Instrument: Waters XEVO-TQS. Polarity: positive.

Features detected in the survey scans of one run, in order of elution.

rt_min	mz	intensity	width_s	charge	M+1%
0.42	58.947	1.9e7	14	-	-
0.42	59.075	1.8e7	16	-	-
0.42	58.691	1.5e7	14	-	-
0.42	58.627	1.2e7	16	-	-
0.42	58.563	9.5e6	16	-	-
0.42	60.484	7.8e6	12	-	-
0.42	60.740	7.5e6	18	-	-
0.42	60.612	6.8e6	14	-	-
0.42	175.760	4.5e6	8	-	-
0.42	175.888	3.7e6	12	-	-
0.42	175.696	3.7e6	10	-	-
0.42	61.381	3.6e6	14	-	-
0.42	176.080	3.5e6	22	-	-
0.42	157.445	3.3e6	16	-	-
0.42	175.632	3.3e6	16	-	-
0.42	117.419	3.2e6	35	-	-
0.42	118.060	2.1e6	10	-	-
0.42	161.479	1.9e6	10	-	-
0.42	116.523	1.9e6	27	-	-
0.42	218.921	1.7e6	16	-	-
0.42	118.124	1.7e6	16	-	-
0.42	149.120	1.7e6	29	-	-
0.42	140.474	1.4e6	14	-	-
0.46	157.893	8.8e6	12	-	-
0.46	157.829	8.3e6	16	-	-
0.46	61.124	7.2e6	12	-	-
0.46	58.499	5.5e6	14	-	-
0.46	116.779	4.5e6	18	-	-
0.46	117.227	4.0e6	16	-	-
0.46	175.952	3.3e6	12	-	-
0.46	176.464	2.6e6	8	-	-
0.46	55.809	2.6e6	37	-	-
0.46	176.400	2.6e6	31	-	-
0.46	74.062	2.5e6	10	-	-
0.46	218.025	2.2e6	8	-	-
0.46	175.504	2.2e6	35	-	-
0.46	218.153	2.1e6	10	-	-
0.46	86.935	2.1e6	57	-	-
0.46	176.721	2.0e6	43	-	-
0.46	218.345	1.9e6	12	-	-
0.46	171.021	1.8e6	18	-	-
0.46	177.489	1.7e6	16	-	-
0.46	176.528	1.4e6	14	-	-
0.49	59.459	1.9e7	14	-	-
0.49	58.883	1.9e7	14	-	-
0.49	59.395	1.8e7	14	-	-
0.49	58.819	1.7e7	18	-	-
0.49	59.203	1.6e7	18	-	-
0.49	60.932	8.3e6	12	-	-
0.49	61.060	7.7e6	16	-	-
0.49	60.868	6.7e6	12	-	-
0.49	61.317	6.3e6	12	-	-
0.49	176.144	3.6e6	12	-	-
0.49	175.824	3.4e6	12	-	-
0.49	150.336	3.1e6	12	-	-
0.49	173.903	3.1e6	27	-	-
0.49	173.967	3.0e6	14	-	-
0.49	175.568	2.8e6	8	-	-
0.49	87.319	2.3e6	10	-	-
0.49	74.126	2.2e6	10	-	-
0.49	179.986	2.1e6	16	-	-
0.49	200.607	1.8e6	27	-	-
0.49	175.248	1.8e6	20	-	-
0.49	214.823	1.7e6	37	-	-
0.49	218.985	1.6e6	20	-	-
0.49	200.991	1.6e6	16	-	-
0.49	193.947	1.3e6	24	-	-
0.49	182.100	1.2e6	29	-	-
0.53	197.213	3.8e6	27	-	-
0.53	145.341	2.0e6	22	-	-
0.53	55.745	1.9e6	12	-	-
0.53	73.934	1.7e6	31	-	-
0.53	171.405	1.4e6	14	-	-
0.59	139.834	9.3e6	12	-	-
0.59	139.642	9.0e6	12	-	-
0.59	139.898	8.8e6	12	-	-
0.59	139.577	8.6e6	12	-	-
0.59	139.770	8.4e6	12	-	-
0.59	140.218	7.9e6	12	-	-
0.59	140.282	6.4e6	16	-	-
0.59	158.790	3.8e6	10	-	-
0.59	159.110	3.3e6	16	-	-
0.59	285.197	1.9e6	16	-	-
0.59	227.246	1.8e6	12	-	-
0.59	144.509	1.4e6	14	-	-
0.63	140.090	1.0e7	12	-	-
0.63	215.015	1.9e6	45	-	-
0.63	187.991	1.7e6	18	-	-
0.63	155.524	1.1e6	12	-	-
0.66	139.962	9.8e6	12	-	-
0.66	140.026	9.3e6	14	-	-
0.66	140.154	8.5e6	12	-	-
0.66	280.203	1.7e6	33	-	-
0.70	117.803	2.1e6	31	-	-
0.70	218.729	1.9e6	29	-	-
0.70	219.049	1.8e6	39	-	-
0.70	158.982	1.6e6	35	-	-
0.73	58.434	4.4e6	18	-	-
0.73	204.833	2.8e6	29	-	-
0.73	87.063	2.7e6	18	-	-
